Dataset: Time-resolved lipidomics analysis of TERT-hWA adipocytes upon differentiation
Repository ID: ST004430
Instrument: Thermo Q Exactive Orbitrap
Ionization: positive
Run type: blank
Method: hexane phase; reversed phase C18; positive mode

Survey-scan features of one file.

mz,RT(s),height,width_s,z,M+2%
420.4053,427,1.2e5,19,-,-
1138.7565,427,1.1e5,11,1,-
1143.7116,427,6.7e4,11,-,-
901.6524,427,4.9e4,19,-,-
252.9973,427,3.6e4,19,-,-
256.8505,427,3.4e4,16,-,-
709.8251,427,2.9e4,21,-,-
281.1651,427,2.5e4,21,-,-
257.0997,427,2.4e4,40,-,-
367.2269,430,1.8e5,11,-,-
564.3672,430,6.8e4,13,-,-
536.1661,430,4.4e4,170,-,-
393.2874,430,3.8e4,65,-,-
429.8439,430,3.5e4,181,-,-
432.3265,433,1.9e5,11,-,-
470.8124,433,5.8e4,372,-,-
312.2299,433,3.9e4,40,-,-
505.4009,433,3.4e4,16,-,-
537.3174,436,5.3e4,32,-,-
594.3949,436,4.7e4,19,-,-
672.7780,436,4.6e4,304,-,-
251.1278,436,3.9e4,291,-,-
439.8721,436,3.7e4,27,-,-
630.8048,436,3.4e4,110,-,-
299.2584,436,3.2e4,200,-,-
447.3217,438,1.1e5,22,-,-
492.4426,438,1.0e5,40,-,-
492.3757,438,9.1e4,24,-,-
469.3019,438,6.6e4,30,-,-
492.4633,438,5.8e4,16,-,-
911.7163,438,4.8e4,14,-,-
694.4598,441,1.7e5,11,1,-
521.4402,441,1.2e5,40,-,-
931.6431,441,1.2e5,22,1,-
666.4286,441,1.1e5,8,-,-
538.8001,441,5.8e4,353,-,-
349.2371,441,4.1e4,30,-,-
603.4239,441,3.6e4,32,-,-
550.4746,441,3.2e4,11,-,-
429.2616,441,2.8e4,24,-,-
346.8805,441,2.7e4,54,-,-
366.3730,444,1.9e5,11,-,-
859.6060,444,1.7e5,38,1,-
358.8541,444,8.6e4,570,-,-
289.1798,444,8.4e4,38,-,-
447.3733,444,8.3e4,38,-,-
469.2946,444,8.0e4,40,-,-
469.3642,444,7.4e4,40,-,-
376.3787,444,7.2e4,35,-,-
488.3037,444,6.4e4,38,-,-
447.3057,444,4.3e4,30,-,-
404.4099,444,3.8e4,19,-,-
294.2641,444,3.5e4,94,-,-
420.2901,446,1.2e5,11,-,-
459.2538,446,1.2e5,8,-,-
444.2876,446,3.8e4,471,-,-
373.0695,446,3.4e4,83,-,-
631.8095,446,3.3e4,205,-,-
286.2744,446,3.2e4,138,-,-
368.2647,446,2.8e4,35,-,-
280.2483,446,2.8e4,35,-,-
340.9309,449,4.1e4,294,-,-
674.7750,449,3.6e4,313,-,-
360.8508,449,3.2e4,243,-,-
459.3475,449,3.2e4,13,-,-
552.7895,449,2.9e4,138,-,-
283.9730,449,2.9e4,24,-,-
421.3102,452,1.8e5,11,-,-
563.8221,452,4.0e4,302,-,-
302.2328,452,3.0e4,38,-,-
283.1510,452,2.4e4,30,-,-
427.3793,454,1.4e5,16,-,-
724.5067,454,6.5e4,11,-,-
696.4755,454,6.2e4,11,-,-
276.2173,454,3.2e4,146,-,-
317.3051,454,2.8e4,38,-,-
452.3372,454,2.6e4,105,-,-
649.4019,457,1.6e5,11,-,-
495.4141,457,1.6e5,38,-,-
340.3575,457,1.4e5,13,-,-
493.3703,457,6.0e4,14,-,-
280.0969,457,3.2e4,54,-,-
307.1905,460,1.5e5,16,-,-
535.4549,460,9.5e4,43,-,-
436.8710,460,9.0e4,541,-,-
893.6855,460,5.3e4,16,-,-
281.2110,460,2.7e4,27,-,-
426.3133,463,1.4e5,8,-,-
402.8248,463,7.6e4,420,-,-
258.9804,463,3.2e4,67,-,-
368.8831,465,1.1e5,694,-,-
562.4838,465,7.5e4,38,-,-
305.2522,465,2.8e4,30,-,-
468.8904,465,2.3e4,16,-,-
463.3193,468,1.2e5,38,1,-
541.4512,468,3.1e4,35,-,-
252.9975,468,3.0e4,43,-,-
262.2533,468,2.5e4,19,-,-
313.1623,468,2.4e4,30,-,-
448.4365,471,5.4e4,24,-,-
319.2845,471,2.5e4,21,-,-
266.1391,471,2.4e4,19,-,-
352.3578,473,7.2e4,11,-,-
253.2162,473,2.7e4,92,-,-
392.7960,473,2.7e4,27,-,-
558.3588,476,1.4e5,11,1,-
461.3066,476,1.2e5,13,1,-
535.2827,476,6.8e4,11,-,-
283.1753,476,2.5e4,54,-,-
434.3060,479,7.2e4,11,-,-
606.7876,479,4.6e4,364,-,-
648.1945,481,6.4e4,21,-,-
592.5521,481,5.2e4,13,-,-
312.2301,481,3.3e4,130,-,-
886.7699,481,2.5e4,19,-,-
364.3062,481,2.5e4,19,-,-
820.7789,481,2.5e4,24,-,-
596.7590,481,2.3e4,19,-,-
537.3565,484,6.5e4,21,-,-
267.1207,484,2.4e4,27,-,-
283.9733,484,2.3e4,92,-,-
418.8102,484,2.3e4,16,-,-
381.3415,487,2.7e4,151,-,-
507.8599,487,2.4e4,29,-,-
393.3395,489,1.2e5,21,-,-
445.3356,489,5.6e4,13,-,-
483.2916,492,4.1e4,24,-,-
405.3346,492,3.2e4,19,-,-
630.8061,492,3.0e4,114,-,-
702.5374,492,2.8e4,35,-,-
313.2356,492,2.3e4,21,-,-
288.2537,492,2.2e4,21,-,-
497.3612,495,1.8e5,32,1,-
475.3791,495,1.7e5,35,1,-
654.2480,495,9.6e4,16,1,37
427.8470,495,5.1e4,356,-,-
513.3369,495,4.1e4,29,-,-
291.8717,495,3.4e4,323,-,-
371.1016,495,2.7e4,16,-,-
708.8197,495,2.5e4,38,-,-
330.2641,495,2.4e4,75,-,-
361.8563,495,2.2e4,13,-,-
431.2375,497,2.5e4,21,-,-
699.7970,497,2.3e4,70,-,-
432.2811,497,2.3e4,19,-,-
513.3014,500,1.5e5,11,-,-
585.3580,500,1.1e5,19,1,-
558.3592,500,1.0e5,11,-,-
535.2831,500,7.5e4,11,-,-
337.2352,500,2.5e4,22,-,-
592.4369,503,1.8e5,11,-,-
569.3635,503,1.6e5,13,1,-
317.3054,503,2.8e4,16,-,-
564.4303,505,1.3e5,13,-,-
724.5074,505,1.0e5,19,1,-
592.4615,505,7.2e4,16,-,-
679.4498,505,4.8e4,22,-,-
696.4758,505,3.8e4,13,-,-
302.2329,508,2.8e4,100,-,-
366.2644,508,2.5e4,22,-,-
365.3462,508,2.5e4,35,-,-
461.3061,511,7.6e4,11,-,-
548.5258,511,6.7e4,16,-,-
497.2588,511,3.0e4,124,-,-
563.3709,511,2.7e4,60,-,-
392.7959,511,2.2e4,22,-,-
694.4969,513,1.4e5,11,1,-
284.2224,513,2.4e4,64,-,-
699.4523,516,1.4e5,11,1,-
340.3579,516,1.3e5,16,-,-
404.4104,516,4.3e4,27,-,-
282.1917,516,2.1e4,27,-,-
608.4686,519,1.8e5,11,1,-
506.4006,519,1.4e5,11,-,-
468.8904,522,2.6e4,54,-,-
535.4003,522,2.1e4,19,-,-
511.3772,524,4.5e4,27,-,-
526.5327,524,2.7e4,16,-,-
430.3899,524,2.6e4,19,-,-
432.2817,524,2.2e4,25,-,-
481.4737,527,5.8e4,22,-,-
654.4548,527,4.9e4,11,-,-
383.3315,527,4.4e4,19,-,-
489.3951,527,4.0e4,33,-,-
278.8937,527,2.5e4,27,-,-
808.7538,527,2.4e4,38,-,-
633.8065,527,2.1e4,35,-,-
422.3425,530,1.9e5,11,-,-
662.4793,530,9.3e4,8,-,-
631.4738,530,7.1e4,11,-,-
408.3329,530,2.3e4,32,-,-
350.8224,530,2.2e4,22,-,-
494.3350,533,3.0e4,14,-,-
280.0971,533,2.4e4,22,-,-
280.2485,533,2.1e4,22,-,-
271.0330,535,7.1e4,216,-,-
499.2897,535,5.0e4,17,-,-
429.2615,535,3.3e4,167,-,-
964.7866,535,2.1e4,22,-,-
754.5056,538,9.7e4,11,-,-
